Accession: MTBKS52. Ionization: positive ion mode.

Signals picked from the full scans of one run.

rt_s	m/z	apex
327	565.161	1.6e1
327	521.229	1.1e1
328	661.204	1.9e1
328	111.985	1.1e1
328	128.957	3.5e1
328	110.023	1.2e1
329	655.163	1.8e1
329	393.263	9.1e0
329	114.973	9.1e0
330	191.112	2.6e1
330	201.016	1.8e1
330	186.956	1.7e1
330	486.261	4.3e1
330	115.968	1.3e1
331	331.090	4.7e1
331	209.123	3.8e1
331	182.992	2.0e1
331	653.201	1.5e1
331	173.103	1.1e1
331	671.209	3.8e1
332	609.280	4.5e1
332	681.210	2.2e1
332	285.179	5.8e1
332	680.213	3.1e1
333	102.093	2.0e1
333	112.022	1.9e1
333	110.022	1.1e1
333	236.177	1.0e1
334	317.261	4.3e1
335	128.953	4.3e1
335	100.509	1.1e1
336	113.971	5.2e1
336	113.968	5.7e1
336	112.017	1.5e1
337	128.953	4.3e1
337	185.991	1.5e1
338	599.311	4.8e1
339	419.153	2.2e1
339	111.987	1.6e1
340	802.229	5.1e1
340	997.290	9.4e0
340	100.513	1.1e1
341	568.171	2.9e1
341	439.180	1.3e1
342	739.185	3.5e1
342	201.016	2.1e1
342	493.141	4.3e1
342	515.263	2.6e1
343	110.021	1.7e1
345	112.019	2.0e1
345	286.176	1.1e1
345	655.180	1.9e1
346	426.199	1.9e1
347	100.511	1.4e1
347	821.301	9.1e0
347	493.143	2.3e1
348	982.986	5.5e1
348	659.166	2.6e1
349	468.247	5.7e1
349	130.971	3.1e1
349	128.954	2.9e1
349	110.022	1.2e1
350	102.093	1.7e1
350	1124.868	1.0e1
351	158.965	5.0e1
353	121.033	3.1e1
353	775.219	1.9e1
353	625.193	8.1e0
354	689.224	3.2e1
354	771.226	2.3e1
356	143.965	1.2e1
356	201.018	2.0e1
357	102.097	2.1e1
358	688.207	1.2e1
358	155.006	3.3e1
359	211.143	5.7e1
360	285.175	3.9e1
360	570.363	2.1e1
360	112.962	1.0e1
361	128.956	3.3e1
361	186.959	1.8e1
361	169.988	1.2e1
362	469.125	5.8e1
362	731.208	2.1e1
363	128.959	3.6e1
363	775.222	2.6e1
363	182.989	2.3e1
363	111.984	1.4e1
363	112.019	1.9e1
364	509.166	1.6e1
364	159.968	9.6e0
364	149.954	8.1e0
365	761.196	5.7e1
365	115.969	2.0e1
366	186.966	2.3e1
366	110.021	2.0e1
367	158.005	1.1e1
367	142.978	1.1e1
367	690.225	3.0e1
368	671.185	1.7e1
368	669.200	2.3e1
368	817.247	1.1e1
368	112.960	9.1e0
369	211.133	1.4e1
370	285.180	2.6e1
370	112.022	2.3e1
370	185.989	1.2e1
371	130.971	4.2e1
371	570.359	1.9e1
371	186.964	3.2e1
372	142.970	9.3e0
372	111.985	1.5e1
372	115.968	1.2e1
372	477.136	9.2e0
373	182.984	2.1e1
373	201.009	2.0e1
373	801.241	8.1e0
374	159.975	8.1e0
374	145.931	9.1e0
375	112.018	2.8e1
376	287.061	3.7e1
376	111.524	1.2e1
376	316.166	1.4e1
376	140.000	8.6e0
377	102.093	2.0e1
378	186.962	2.5e1
378	430.140	1.6e1
378	302.271	1.4e1
379	301.260	5.6e1
379	257.234	3.2e1
379	431.137	1.0e1
379	159.969	8.1e0
379	143.965	1.4e1
379	139.976	1.3e1
380	128.956	3.9e1
380	475.132	2.6e1
381	201.010	2.3e1
381	442.278	5.5e1
381	479.164	1.9e1
381	449.241	1.3e1
382	515.131	1.1e1
383	114.976	1.2e1
383	565.166	1.2e1
383	295.109	1.1e1
383	577.231	8.1e0
383	762.241	2.6e1
383	255.217	2.4e1
383	182.991	1.6e1
384	169.984	1.4e1
384	801.235	1.4e1
386	159.971	1.1e1
387	420.102	1.4e1
387	729.213	3.2e1
387	166.093	1.4e1
388	405.131	4.2e1
388	111.522	8.1e0
389	112.965	1.1e1
390	186.966	2.7e1
390	158.009	1.3e1
391	155.005	3.4e1
391	169.986	1.2e1
391	406.139	8.5e0
392	699.193	2.9e1
392	185.996	1.0e1
393	100.512	1.2e1
394	112.021	2.6e1
394	145.931	1.0e1
394	171.995	8.1e0
395	114.975	9.1e0
395	800.307	3.0e1
396	315.239	3.5e1
396	567.326	3.3e1
396	201.014	2.5e1
396	549.322	5.3e1
397	1017.013	1.0e1
397	1123.220	9.1e0
398	110.021	2.2e1
398	139.990	1.5e1
398	111.989	1.5e1
399	155.005	3.6e1
400	102.095	2.4e1
400	226.102	9.1e0
400	201.010	1.8e1
402	128.957	4.3e1
402	169.981	1.5e1
403	115.970	1.8e1
403	1705.220	1.2e1
404	110.024	1.9e1
404	159.120	1.5e1
405	130.972	4.4e1
405	182.994	2.0e1
405	102.036	9.1e0
406	117.943	8.6e0
406	974.369	5.6e1
406	975.389	3.9e1
406	759.411	3.8e1
406	921.461	3.5e1
406	255.242	2.7e1
406	938.484	2.7e1
406	943.456	1.3e1
406	977.378	1.1e1
406	814.334	9.1e0
407	241.888	8.8e0
407	356.105	8.1e0
408	142.963	8.2e0
409	176.979	9.1e0
409	128.954	3.4e1
409	435.307	1.1e1
410	110.021	2.1e1
410	185.990	1.7e1
412	201.019	2.8e1
412	169.983	1.2e1
412	158.016	1.2e1
412	255.240	1.0e1
414	158.008	1.1e1
415	100.514	1.5e1
416	285.183	3.7e1
416	185.992	1.7e1
416	149.955	8.1e0
417	599.321	4.8e1
418	241.898	1.0e1
418	143.969	1.0e1
418	631.172	9.1e0
419	130.972	4.3e1
419	110.023	1.6e1
420	155.005	3.0e1
420	285.176	2.2e1
421	128.956	3.9e1
421	185.993	1.5e1
421	111.524	1.2e1
422	601.335	3.0e1
422	201.010	2.4e1
422	169.988	1.3e1
422	142.970	8.3e0
423	182.992	2.0e1
423	110.019	1.8e1
423	114.968	9.1e0
423	142.965	1.3e1
426	301.079	5.2e1
426	112.020	2.5e1
427	585.425	3.3e1
427	717.377	3.0e1
427	695.408	2.5e1
427	706.380	2.2e1
427	167.147	2.2e1
427	247.215	1.3e1
428	235.177	5.8e1
428	311.232	5.2e1
428	709.387	3.6e1
428	133.108	2.7e1
428	375.304	1.7e1
428	813.330	1.3e1
428	381.169	8.1e0
428	346.267	5.2e1
428	708.381	4.6e1
428	681.429	3.9e1
428	680.449	3.0e1
428	775.286	1.3e1
428	595.301	1.1e1
428	131.090	9.0e0
429	159.123	3.8e1
429	558.176	1.4e1
429	387.158	2.7e1
430	557.179	2.5e1
430	130.976	2.4e1
430	1094.546	1.6e1
431	723.367	8.1e0
432	115.969	1.2e1
432	100.511	1.2e1
433	374.301	4.1e1
433	111.525	1.2e1
433	264.073	1.0e1
433	112.960	8.1e0
433	102.098	1.7e1
434	159.977	1.0e1
434	143.965	1.0e1
434	331.091	2.8e1
435	111.984	1.3e1
435	241.899	1.3e1
436	528.177	5.7e1
436	185.992	1.4e1
436	114.972	8.1e0
436	155.005	3.3e1
437	111.988	2.0e1
437	100.512	1.6e1
437	529.162	9.1e0
438	115.973	1.4e1
440	111.520	1.2e1
440	128.959	3.6e1
440	102.094	2.1e1
440	169.978	1.3e1
441	113.968	5.8e1
442	102.096	2.5e1
442	396.234	1.8e1
443	185.994	1.6e1
444	186.964	3.5e1
444	130.971	3.9e1
446	182.985	2.9e1
447	128.958	4.6e1
448	100.514	1.6e1
449	283.070	3.8e1
449	115.970	1.5e1
450	283.079	2.7e1
450	123.123	1.4e1
451	158.010	1.3e1
453	489.371	3.1e1
453	151.117	2.6e1
453	721.406	2.4e1
453	1101.580	2.0e1
453	107.089	1.4e1
453	196.150	5.4e1
453	712.417	3.1e1
453	171.110	2.3e1
453	1097.560	2.3e1
453	257.239	2.0e1
453	121.106	1.0e1
453	1045.652	8.1e0
454	481.333	4.8e1
454	376.314	3.7e1
454	133.106	3.3e1
454	389.174	2.5e1
454	607.468	1.9e1
454	214.166	1.0e1
454	589.457	9.1e0
454	196.604	8.4e0
454	362.307	4.5e1
454	135.121	3.9e1
454	167.146	2.3e1
454	211.142	1.8e1
454	253.085	1.3e1
454	117.079	1.1e1
454	324.089	9.4e0
455	369.209	3.1e1
455	684.485	2.0e1
455	713.411	1.9e1
455	185.989	9.0e0
455	128.959	3.0e1
455	111.987	1.8e1
455	145.937	8.1e0
459	238.070	3.4e1
459	387.174	3.6e1
459	158.009	9.1e0
460	362.306	3.0e1
460	197.157	2.9e1
460	111.527	1.2e1
461	137.139	9.1e0
461	201.017	2.1e1
462	552.335	1.1e1
462	142.963	1.0e1
464	130.972	3.9e1
464	112.019	3.2e1
465	111.986	2.0e1
465	184.992	1.1e1
466	169.982	1.2e1
466	185.998	1.6e1
467	102.094	1.9e1
467	128.956	4.4e1
467	111.527	9.1e0
468	117.966	1.0e1
468	145.937	8.3e0
469	102.096	2.1e1
469	185.990	1.3e1
470	552.337	1.7e1
472	169.990	1.6e1
472	141.005	8.1e0
472	201.016	2.4e1
473	283.253	5.6e1
473	513.296	4.2e1
473	155.004	3.2e1
473	241.888	1.2e1
473	139.997	1.6e1
473	643.265	1.5e1
474	505.289	2.5e1
474	445.311	1.4e1
474	311.134	1.0e1
474	583.318	1.0e1
474	112.524	9.1e0
474	159.972	8.6e0
474	302.268	4.3e1
474	143.968	1.8e1
474	548.310	8.4e0
475	565.308	2.1e1
475	529.305	1.2e1
476	485.302	2.3e1
477	569.322	1.5e1
478	112.021	3.0e1
478	182.991	2.9e1
478	115.966	1.2e1
479	128.956	4.4e1
479	182.986	3.5e1
480	639.247	4.6e1
480	257.238	2.8e1
480	602.370	2.0e1
480	679.284	1.9e1
480	506.282	9.1e0
480	110.022	2.4e1
481	283.250	2.9e1
481	257.231	2.9e1
481	172.007	9.0e0
481	607.322	2.8e1
